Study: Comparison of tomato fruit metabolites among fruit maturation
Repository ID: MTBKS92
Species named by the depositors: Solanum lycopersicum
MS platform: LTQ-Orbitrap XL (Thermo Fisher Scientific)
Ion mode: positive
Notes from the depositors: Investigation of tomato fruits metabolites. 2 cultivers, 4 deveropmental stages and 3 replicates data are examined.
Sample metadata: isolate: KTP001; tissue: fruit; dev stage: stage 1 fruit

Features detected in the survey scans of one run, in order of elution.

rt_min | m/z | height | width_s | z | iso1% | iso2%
17.22 | 503.249 | 3.5e4 | 11 | - | - | -
17.28 | 327.074 | 5.3e4 | 39 | - | - | -
17.31 | 577.930 | 3.7e4 | 9 | - | - | -
17.31 | 578.066 | 3.4e4 | 9 | - | - | -
17.37 | 473.202 | 8.0e4 | 11 | 1 | 21 | -
17.37 | 490.228 | 3.9e4 | 9 | - | - | -
17.41 | 327.080 | 6.2e4 | 19 | - | - | -
17.41 | 420.259 | 3.4e4 | 11 | - | - | -
17.47 | 252.217 | 5.9e4 | 20 | - | - | -
17.47 | 151.097 | 4.4e4 | 41 | - | - | -
17.50 | 207.159 | 1.8e5 | 19 | 1 | 11 | -
17.50 | 476.192 | 7.2e4 | 11 | 1 | 23 | -
17.50 | 578.092 | 3.3e4 | 19 | - | - | -
17.53 | 272.186 | 1.2e5 | 22 | 1 | 16 | -
17.56 | 325.057 | 4.8e4 | 11 | - | - | -
17.56 | 608.386 | 3.8e4 | 7 | - | - | -
17.59 | 465.103 | 2.3e5 | 13 | 1 | 22 | -
17.59 | 436.218 | 2.0e5 | 11 | 1 | 21 | -
17.59 | 434.238 | 1.5e5 | 20 | - | - | -
17.59 | 449.108 | 4.3e4 | 9 | - | - | -
17.59 | 371.206 | 3.7e4 | 15 | - | - | -
17.62 | 577.870 | 3.5e4 | 26 | - | - | -
17.62 | 577.909 | 3.4e4 | 19 | - | - | -
17.65 | 199.301 | 6.8e4 | 45 | - | - | -
17.65 | 602.244 | 3.9e4 | 9 | - | - | -
17.65 | 577.923 | 3.6e4 | 9 | - | - | -
17.68 | 327.065 | 4.7e4 | 9 | - | - | -
17.72 | 312.123 | 1.3e5 | 11 | 1 | 18 | -
17.72 | 577.937 | 4.2e4 | 19 | - | - | -
17.75 | 578.056 | 4.5e4 | 15 | - | - | -
17.78 | 199.302 | 6.3e4 | 7 | - | - | -
17.78 | 235.174 | 4.3e4 | 7 | - | - | -
17.81 | 135.117 | 4.5e4 | 22 | - | - | -
17.81 | 577.951 | 3.3e4 | 9 | - | - | -
17.90 | 235.175 | 3.6e4 | 37 | - | - | -
17.93 | 327.092 | 3.8e4 | 13 | - | - | -
17.93 | 327.097 | 3.6e4 | 11 | - | - | -
17.96 | 476.191 | 1.5e5 | 11 | 1 | 29 | -
17.96 | 314.139 | 1.1e5 | 13 | 1 | 26 | -
17.96 | 578.022 | 3.7e4 | 13 | - | - | -
17.99 | 727.208 | 1.6e5 | 9 | 1 | 28 | -
17.99 | 800.347 | 5.1e4 | 9 | - | - | -
17.99 | 595.166 | 3.3e4 | 11 | - | - | -
18.02 | 199.297 | 6.8e4 | 17 | - | - | -
18.02 | 327.087 | 4.3e4 | 13 | - | - | -
18.02 | 219.102 | 4.2e4 | 11 | - | - | -
18.02 | 578.194 | 4.1e4 | 15 | - | - | -
18.05 | 578.170 | 4.1e4 | 9 | - | - | -
18.05 | 199.294 | 3.3e4 | 9 | - | - | -
18.09 | 578.210 | 4.5e4 | 9 | - | - | -
18.12 | 320.186 | 5.2e4 | 13 | - | - | -
18.12 | 350.217 | 4.4e4 | 40 | - | - | -
18.12 | 578.138 | 3.5e4 | 13 | - | - | -
18.21 | 199.299 | 6.9e4 | 26 | - | - | -
18.27 | 327.079 | 6.6e4 | 8 | - | - | -
18.27 | 578.161 | 3.5e4 | 15 | - | - | -
18.31 | 578.150 | 3.7e4 | 13 | - | - | -
18.34 | 327.067 | 5.5e4 | 11 | - | - | -
18.37 | 327.059 | 7.2e4 | 13 | - | - | -
18.37 | 538.228 | 6.9e4 | 11 | - | - | -
18.37 | 410.145 | 6.5e4 | 13 | - | - | -
18.40 | 371.206 | 1.0e5 | 13 | 1 | 16 | -
18.40 | 235.184 | 6.6e4 | 17 | - | - | -
18.40 | 235.176 | 5.7e4 | 26 | - | - | -
18.43 | 209.154 | 8.5e4 | 11 | - | - | -
18.43 | 578.036 | 3.6e4 | 19 | - | - | -
18.53 | 586.250 | 4.0e4 | 11 | 1 | 35 | -
18.53 | 235.186 | 3.8e4 | 26 | - | - | -
18.56 | 327.076 | 3.9e4 | 6 | - | - | -
18.59 | 327.065 | 4.9e4 | 30 | - | - | -
18.59 | 578.244 | 4.1e4 | 15 | - | - | -
18.62 | 698.302 | 1.3e5 | 11 | 1 | 42 | -
18.62 | 261.112 | 4.4e4 | 11 | - | - | -
18.62 | 536.249 | 3.8e4 | 10 | - | - | -
18.65 | 440.192 | 9.5e4 | 10 | - | - | -
18.75 | 578.289 | 3.7e4 | 13 | - | - | -
18.75 | 578.136 | 3.5e4 | 13 | - | - | -
18.78 | 238.191 | 1.6e5 | 13 | 1 | 12 | -
18.78 | 320.186 | 9.0e4 | 9 | - | - | -
18.78 | 517.275 | 4.2e4 | 13 | - | - | -
18.81 | 149.023 | 5.0e4 | 68 | - | - | -
18.84 | 327.079 | 4.3e4 | 19 | - | - | -
18.84 | 577.981 | 3.7e4 | 42 | - | - | -
18.97 | 610.395 | 8.4e4 | 11 | 1 | 39 | -
18.97 | 578.391 | 3.8e4 | 13 | - | - | -
19.00 | 814.458 | 6.6e4 | 9 | 1 | 41 | -
19.00 | 295.102 | 6.0e4 | 11 | - | - | -
19.00 | 432.698 | 5.2e4 | 9 | - | - | -
19.00 | 644.320 | 4.8e4 | 9 | - | - | -
19.00 | 327.088 | 4.7e4 | 17 | - | - | -
19.03 | 288.181 | 4.1e4 | 145 | - | - | -
19.15 | 578.079 | 5.1e4 | 8 | - | - | -
19.15 | 327.074 | 4.6e4 | 15 | - | - | -
19.22 | 302.233 | 3.8e4 | 13 | - | - | -
19.22 | 577.999 | 3.7e4 | 15 | - | - | -
19.31 | 327.082 | 4.6e4 | 11 | - | - | -
19.34 | 503.191 | 1.3e5 | 11 | 1 | 28 | -
19.34 | 578.185 | 3.5e4 | 24 | - | - | -
19.37 | 538.228 | 1.2e5 | 11 | 1 | 35 | -
19.37 | 492.244 | 5.4e4 | 11 | - | - | -
